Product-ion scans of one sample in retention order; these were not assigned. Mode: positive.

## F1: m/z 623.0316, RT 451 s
> 186.964	45
> 267.934	45
> 268.918	42
> 287.944	41
> 289.936	34
> 290.004	40
> 291.934	71
> 309.934	40
> 311.279	37
> 331.952	45
> 333.943	58
> 351.959	55
> 353.953	70
> 354.946	34
> 393.975	178
> 395.951	39
> 411.961	41
> 413.973	129
> 415.967	129
> 455.990	135
> 475.993	133
> 477.987	302
> 478.972	77
> 540.002	742
> 541.010	94
> 558.012	288
> 558.067	32
> 559.012	49
> 601.998	37
> 623.026	1000

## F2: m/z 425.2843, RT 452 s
> 103.050	14
> 105.070	254
> 121.008	17
> 133.097	16
> 135.033	16
> 167.997	15
> 171.141	27
> 181.082	21
> 181.159	14
> 188.148	19
> 219.167	16
> 222.086	19
> 223.037	15
> 223.119	14
> 225.131	20
> 235.009	15
> 249.180	18
> 251.142	152
> 262.026	15
> 295.263	15
> 300.225	20
> 301.170	20
> 323.271	22
> 330.198	18
> 335.145	18
> 344.030	15
> 344.080	15
> 352.274	14
> 364.049	18
> 380.357	14
> 382.306	78
> 383.307	19
> 397.196	22
> 399.218	19
> 423.311	14
> 425.288	1000

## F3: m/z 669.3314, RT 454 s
> 105.029	173
> 115.088	142
> 126.020	150
> 147.114	210
> 151.070	137
> 181.004	153
> 181.025	505
> 190.078	134
> 227.060	173
> 245.095	199
> 250.144	164
> 297.124	157
> 299.120	179
> 313.119	235
> 313.278	153
> 332.131	154
> 350.122	139
> 353.183	154
> 369.177	983
> 378.251	140
> 440.275	140
> 449.425	182
> 520.130	187
> 557.212	271
> 558.079	140
> 566.187	135
> 583.292	151
> 592.156	360
> 593.161	307
> 612.166	188
> 613.262	704
> 622.029	1000
> 622.316	153
> 652.473	218
> 666.470	137
> 669.328	770

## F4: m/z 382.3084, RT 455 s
> 100.073	30
> 109.104	23
> 114.094	40
> 133.103	91
> 143.084	87
> 159.116	248
> 171.873	23
> 172.014	54
> 173.129	162
> 174.134	49
> 179.175	44
> 185.131	20
> 187.152	52
> 199.151	31
> 223.140	61
> 237.008	24
> 241.171	29
> 255.205	70
> 267.150	47
> 272.227	41
> 281.179	20
> 285.231	27
> 298.837	44
> 300.234	443
> 300.281	20
> 301.225	17
> 301.249	30
> 316.786	22
> 321.243	26
> 376.050	30
> 382.310	1000

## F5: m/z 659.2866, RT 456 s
> 181.968	6
> 185.105	9
> 190.162	10
> 211.155	10
> 221.129	9
> 236.244	8
> 257.053	7
> 320.145	9
> 324.213	8
> 337.013	7
> 337.172	10
> 338.000	6
> 339.136	6
> 391.159	15
> 392.171	7
> 393.081	17
> 394.097	9
> 525.168	11
> 526.194	20
> 527.141	11
> 527.186	9
> 528.195	8
> 581.242	25
> 581.297	7
> 582.246	49
> 583.236	61
> 584.213	7
> 584.288	8
> 588.028	8
> 620.477	7
> 637.308	9
> 638.320	19
> 639.317	35
> 640.324	22
> 657.555	6
> 659.285	1000

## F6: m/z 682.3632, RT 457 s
> 147.119	51
> 157.099	36
> 190.165	33
> 231.070	34
> 238.066	34
> 261.168	35
> 277.149	36
> 295.110	58
> 295.273	38
> 328.188	40
> 335.122	34
> 337.015	208
> 338.025	101
> 339.000	41
> 393.078	267
> 394.094	99
> 394.135	37
> 395.094	56
> 469.107	80
> 470.117	90
> 484.358	33
> 491.212	37
> 492.304	37
> 525.186	184
> 526.186	195
> 527.186	120
> 581.240	659
> 582.240	1000
> 583.173	36
> 583.244	252
> 637.300	177
> 638.307	360
> 639.311	263
> 667.483	34
> 669.330	37
> 680.472	36

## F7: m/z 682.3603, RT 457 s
> 105.066	71
> 115.088	54
> 131.085	53
> 133.102	53
> 134.075	87
> 149.060	52
> 152.053	56
> 157.092	71
> 186.102	68
> 237.113	64
> 239.038	82
> 331.179	59
> 337.013	207
> 338.022	129
> 345.225	58
> 393.082	468
> 394.080	99
> 395.084	63
> 469.109	118
> 470.113	74
> 525.180	230
> 526.184	340
> 527.154	82
> 527.186	149
> 569.255	58
> 581.245	336
> 581.320	55
> 582.240	1000
> 583.243	238
> 584.257	142
> 621.301	94
> 637.313	260
> 638.297	327
> 639.302	155
> 643.296	254
> 644.287	58

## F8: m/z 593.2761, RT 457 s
> 137.133	39
> 142.082	32
> 153.022	50
> 167.101	38
> 214.083	35
> 218.146	30
> 219.104	30
> 231.094	42
> 233.133	34
> 234.152	39
> 239.097	40
> 262.135	47
> 280.160	49
> 298.974	37
> 310.288	38
> 335.167	40
> 379.224	32
> 445.211	39
> 461.226	30
> 473.237	59
> 475.279	46
> 479.237	35
> 479.360	37
> 480.248	36
> 492.267	33
> 503.263	35
> 505.220	35
> 507.231	30
> 530.347	137
> 533.252	205
> 534.250	54
> 534.281	59
> 576.111	42
> 590.345	75
> 591.347	68
> 593.271	1000

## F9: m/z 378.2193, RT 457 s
> 105.064	79
> 118.067	59
> 128.033	58
> 163.144	49
> 167.156	31
> 167.185	21
> 172.174	48
> 179.078	34
> 180.069	31
> 182.069	51
> 182.093	461
> 192.035	21
> 192.069	71
> 196.109	72
> 215.165	17
> 224.926	18
> 237.151	44
> 241.103	19
> 254.239	59
> 258.114	31
> 274.148	46
> 277.306	44
> 298.052	34
> 344.238	21
> 375.278	32
> 376.373	26
> 378.215	1000

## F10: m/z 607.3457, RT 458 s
> 102.063	37
> 110.106	56
> 112.094	35
> 153.098	47
> 185.133	46
> 205.090	37
> 227.110	52
> 244.111	42
> 250.044	35
> 251.053	36
> 267.016	31
> 289.167	37
> 299.193	46
> 308.187	38
> 322.055	31
> 330.139	31
> 335.150	29
> 335.206	38
> 356.087	35
> 397.193	43
> 402.164	33
> 403.303	47
> 411.401	31
> 413.222	60
> 435.235	33
> 455.005	44
> 458.327	52
> 462.275	34
> 488.218	31
> 533.211	28
> 549.252	31
> 551.331	32
> 558.943	42
> 587.287	29
> 603.363	33
> 607.352	1000

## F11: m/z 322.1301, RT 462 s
> 135.015	33
> 139.109	38
> 166.986	56
> 167.901	36
> 167.991	1000
> 169.000	85
> 169.990	119
> 209.125	32
> 215.060	38
> 240.233	53
> 305.164	44

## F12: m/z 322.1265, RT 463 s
> 119.070	63
> 124.023	58
> 136.024	81
> 137.127	56
> 166.985	129
> 167.991	1000
> 168.995	101
> 169.988	129
> 175.111	76
> 226.064	41
> 231.106	42
> 236.134	69
> 239.101	47
> 260.159	40
> 289.107	69
> 303.265	47
> 322.130	508

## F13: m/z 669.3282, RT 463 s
> 154.067	106
> 175.010	108
> 181.027	377
> 181.060	110
> 227.044	279
> 229.136	106
> 231.090	115
> 242.047	115
> 245.092	155
> 249.132	120
> 270.148	108
> 276.121	113
> 283.123	134
> 283.271	109
> 284.271	151
> 293.994	113
> 307.177	125
> 313.117	408
> 314.126	106
> 339.169	116
> 346.212	108
> 369.177	1000
> 383.194	186
> 383.332	107
> 388.215	112
> 485.411	116
> 504.327	151
> 557.208	243
> 560.200	116
> 580.283	161
> 613.265	154
> 613.301	132
> 621.998	624
> 622.051	856
> 667.287	142
> 667.464	367

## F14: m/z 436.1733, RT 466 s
> 103.047	50
> 105.070	1000
> 106.076	132
> 133.111	67
> 152.002	61
> 167.971	99
> 167.998	141
> 169.003	67
> 187.058	54
> 197.135	50
> 207.008	47
> 207.113	44
> 213.963	57
> 223.108	61
> 225.156	43
> 228.033	59
> 254.066	50
> 257.186	51
> 257.227	54
> 262.016	59
> 271.144	51
> 298.144	52
> 301.162	119
> 310.177	64
> 314.213	60
> 315.228	45
> 323.141	50
> 327.229	60
> 332.109	203
> 344.125	55
> 358.122	221
> 359.115	55
> 360.131	46
> 418.167	51
> 434.170	54
> 436.169	280

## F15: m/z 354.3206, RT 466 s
> 98.040	57
> 99.059	68
> 105.069	51
> 125.136	51
> 131.092	66
> 133.068	45
> 135.122	74
> 149.138	55
> 167.988	104
> 168.186	53
> 184.074	56
> 190.141	62
> 210.228	54
> 214.116	60
> 228.232	1000
> 229.242	69
> 296.125	72
> 310.290	167
> 310.320	345
> 311.322	328
> 335.240	61

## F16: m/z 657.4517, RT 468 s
> 107.965	33
> 123.117	31
> 124.123	28
> 126.024	24
> 127.106	53
> 129.064	26
> 149.133	50
> 163.146	23
> 167.109	31
> 177.164	32
> 190.078	28
> 205.156	34
> 235.157	33
> 255.239	26
> 293.134	25
> 301.201	26
> 309.288	33
> 311.280	30
> 312.282	54
> 324.172	23
> 352.269	24
> 375.185	23
> 375.270	25
> 378.318	23
> 397.351	23
> 409.366	30
> 410.344	54
> 427.328	24
> 435.304	23
> 451.433	23
> 489.324	25
> 520.314	24
> 594.082	33
> 622.937	25
> 638.313	54
> 657.455	1000

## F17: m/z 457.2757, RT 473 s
> 109.102	218
> 110.878	166
> 111.036	432
> 123.116	159
> 125.098	195
> 129.053	908
> 129.092	178
> 135.108	205
> 141.089	256
> 143.096	195
> 147.063	485
> 149.100	189
> 149.134	389
> 153.123	258
> 163.119	200
> 163.145	164
> 167.137	313
> 171.147	187
> 175.061	209
> 184.063	173
> 191.184	278
> 205.169	191
> 209.191	184
> 211.137	1000
> 212.146	195
> 213.145	232
> 227.205	232
> 229.148	476
> 247.235	193
> 321.159	207
> 329.234	175
> 331.333	234
> 341.106	204
> 349.353	214
> 441.385	753
> 442.399	299

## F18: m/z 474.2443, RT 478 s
> 107.085	183
> 113.067	237
> 131.087	166
> 138.020	157
> 145.097	283
> 152.007	285
> 161.123	113
> 173.129	196
> 177.163	135
> 180.108	146
> 185.105	172
> 191.140	1000
> 192.100	111
> 197.138	129
> 200.073	181
> 211.112	209
> 225.126	113
> 239.152	135
> 259.247	137
> 261.186	157
> 266.174	155
> 268.082	137
> 284.124	128
> 285.117	128
> 285.842	213
> 300.092	150
> 324.157	155
> 361.069	220
> 363.146	131
> 374.137	137
> 376.299	163
> 387.280	148
> 418.164	553
> 418.188	628
> 419.180	179
> 420.197	166

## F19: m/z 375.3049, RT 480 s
> 96.110	144
> 121.109	183
> 131.070	136
> 142.048	137
> 157.098	194
> 163.152	172
> 165.067	173
> 169.095	225
> 171.125	149
> 194.121	136
> 195.120	458
> 196.118	155
> 197.107	203
> 197.140	185
> 198.148	139
> 207.118	235
> 209.090	194
> 209.136	453
> 211.114	167
> 221.132	131
> 223.140	590
> 234.145	193
> 235.150	451
> 236.153	374
> 249.162	443
> 249.207	158
> 250.179	565
> 251.181	1000
> 261.172	147
> 290.209	165
> 304.221	132
> 315.262	152
> 317.090	191
> 330.316	127
> 346.297	162
> 373.363	134

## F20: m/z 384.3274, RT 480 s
> 105.072	91
> 106.076	61
> 125.095	33
> 135.115	90
> 147.114	53
> 162.133	34
> 176.161	62
> 187.154	41
> 197.114	58
> 212.192	21
> 215.182	42
> 218.088	51
> 227.188	31
> 245.115	38
> 257.230	81
> 259.250	47
> 269.212	27
> 299.194	30
> 299.777	66
> 302.189	40
> 302.254	208
> 309.179	32
> 324.359	25
> 338.381	31
> 350.372	32
> 370.080	28
> 384.327	1000

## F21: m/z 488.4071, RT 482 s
> 105.072	1000
> 106.074	134
> 120.079	64
> 122.077	53
> 122.097	168
> 123.102	65
> 157.088	50
> 159.082	49
> 162.134	65
> 164.083	56
> 173.132	32
> 177.159	53
> 185.154	63
> 190.119	46
> 191.139	32
> 195.009	42
> 199.083	31
> 201.145	59
> 205.124	86
> 234.969	61
> 251.044	43
> 265.246	41
> 267.177	36
> 285.143	59
> 312.335	78
> 325.206	60
> 377.181	82
> 381.274	43
> 404.330	41
> 421.299	59
> 442.387	46
> 442.424	30
> 472.437	66
> 485.366	101
> 485.434	32
> 486.504	65

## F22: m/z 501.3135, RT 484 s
> 135.079	657
> 150.064	1000
> 156.992	774
> 157.105	970
> 163.150	568
> 168.078	931
> 179.097	990
> 191.198	304
> 197.143	657
> 211.141	843
> 233.149	784
> 254.172	568
> 254.200	941
> 294.217	539
> 301.161	784
> 307.197	578
> 345.155	441
> 349.281	500
> 390.126	726
> 421.345	529
> 422.344	422
> 423.442	441
> 465.356	284
> 483.393	470
> 495.660	255
> 496.273	274
> 498.567	559

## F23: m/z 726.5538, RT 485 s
> 161.136	537
> 163.149	432
> 166.117	516
> 179.106	562
> 184.083	740
> 192.183	505
> 199.193	443
> 228.938	495
> 237.114	469
> 274.250	641
> 274.263	656
> 275.228	396
> 297.152	500
> 309.261	406
> 327.015	479
> 362.336	901
> 363.333	1000
> 369.208	417
> 379.320	427
> 384.343	474
> 419.212	401
> 420.390	401
> 532.316	505
> 557.494	500
> 561.464	505
> 587.416	443
> 589.424	427
> 599.518	438
> 611.311	411
> 678.417	406
> 710.577	411
> 722.432	552
> 722.604	500
> 723.471	682
> 724.459	609
> 724.503	396

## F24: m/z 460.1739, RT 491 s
> 95.084	101
> 109.101	75
> 111.120	66
> 121.099	99
> 146.099	68
> 161.102	50
> 178.096	63
> 189.128	488
> 189.175	73
> 190.125	62
> 192.091	61
> 195.078	140
> 197.080	81
> 201.120	60
> 203.177	91
> 209.126	91
> 223.128	53
> 237.125	1000
> 237.161	71
> 238.130	320
> 241.269	88
> 261.071	64
> 273.162	79
> 300.055	98
> 331.226	55
> 342.271	118
> 351.174	71
> 359.150	60
> 362.949	61
> 400.348	59
> 404.108	685
> 405.116	80
> 408.325	55
> 417.255	52
> 458.305	68
> 460.174	277

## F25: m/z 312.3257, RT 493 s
> 95.083	123
> 102.096	147
> 170.154	117
> 170.990	44
> 214.218	86
> 228.250	124
> 256.256	251
> 268.098	67
> 310.309	555
> 310.348	120
> 312.329	1000

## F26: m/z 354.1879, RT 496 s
> 117.071	45
> 118.077	108
> 131.089	35
> 132.092	112
> 147.074	42
> 149.050	40
> 150.001	40
> 150.063	40
> 152.010	44
> 164.083	93
> 167.992	55
> 168.980	38
> 170.007	37
> 187.151	42
> 191.108	16
> 200.050	46
> 208.224	33
> 228.044	279
> 228.193	15
> 229.046	36
> 230.066	25
> 231.172	46
> 232.056	22
> 239.216	30
> 268.076	41
> 291.844	22
> 322.156	37
> 352.161	29
> 354.188	1000

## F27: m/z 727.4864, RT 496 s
> 155.077	61
> 161.093	79
> 173.017	62
> 184.072	180
> 189.125	136
> 199.144	64
> 233.149	99
> 254.928	77
> 260.166	80
> 277.168	62
> 282.291	68
> 284.177	76
> 288.148	111
> 306.159	113
> 307.268	67
> 313.276	61
> 318.018	74
> 327.231	74
> 335.857	69
> 341.227	84
> 366.178	113
> 379.305	68
> 453.283	69
> 467.362	98
> 470.289	68
> 542.493	81
> 557.335	65
> 589.458	81
> 589.494	103
> 589.575	79
> 593.947	80
> 665.402	89
> 672.465	88
> 711.490	61
> 725.512	92
> 727.478	1000

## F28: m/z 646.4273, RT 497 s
> 135.108	34
> 150.089	37
> 156.090	45
> 177.132	29
> 187.082	39
> 188.140	29
> 190.125	30
> 191.120	32
> 197.154	31
> 207.142	46
> 216.104	36
> 217.097	31
> 223.095	32
> 234.146	195
> 235.152	47
> 237.170	34
> 249.120	30
> 250.137	40
> 262.148	86
> 264.148	49
> 280.160	126
> 293.210	35
> 312.294	33
> 338.341	38
> 358.179	30
> 362.160	55
> 414.257	59
> 438.170	108
> 438.287	39
> 474.296	157
> 475.280	33
> 534.307	208
> 535.271	52
> 535.307	39
> 586.407	136
> 646.426	1000

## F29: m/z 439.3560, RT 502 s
> 109.101	1000
> 110.100	519
> 121.098	729
> 123.088	729
> 133.100	699
> 136.074	669
> 139.152	571
> 151.064	692
> 161.129	534
> 177.128	661
> 189.158	519
> 197.129	669
> 203.188	797
> 205.193	849
> 207.165	737
> 209.126	594
> 219.135	774
> 225.161	601
> 229.182	526
> 231.204	586
> 234.152	895
> 239.179	654
> 243.197	571
> 265.190	632
> 268.258	616
> 269.751	684
> 283.182	511
> 287.236	541
> 288.252	624
> 299.249	526
> 301.226	556
> 334.744	729
> 358.058	729
> 365.325	526
> 436.329	549
> 437.324	519

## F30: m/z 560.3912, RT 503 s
> 107.045	69
> 129.047	38
> 135.124	39
> 161.060	41
> 163.113	62
> 174.149	37
> 190.122	133
> 208.126	98
> 218.108	62
> 234.118	118
> 236.128	260
> 237.127	48
> 249.119	41
> 252.123	72
> 254.132	237
> 255.144	55
> 303.161	46
> 305.170	95
> 306.171	54
> 336.137	56
> 386.221	61
> 388.244	207
> 389.250	89
> 435.823	37
> 446.235	84
> 448.262	154
> 449.258	39
> 450.287	39
> 463.370	41
> 489.906	40
> 498.355	75
> 499.357	38
> 500.365	286
> 501.385	142
> 558.362	86
> 560.385	1000

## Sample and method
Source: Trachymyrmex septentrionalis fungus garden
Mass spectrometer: maXis
Preparation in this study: Fungus gardens extracted with dichloromethane:methanol 2:1; UltiMate 3000 UPLC, Kinetex C18 1.7 um 50x2.1 mm column, maXis Q-TOF, ESI positive.
Sample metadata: method: reverse phase C18, ESI positive, maXis Q-TOF; latitude and longitude as deposited: 33.08 N, 81.77 W; material: fungus garden; extract: dichloromethane-methanol 2:1
Dataset: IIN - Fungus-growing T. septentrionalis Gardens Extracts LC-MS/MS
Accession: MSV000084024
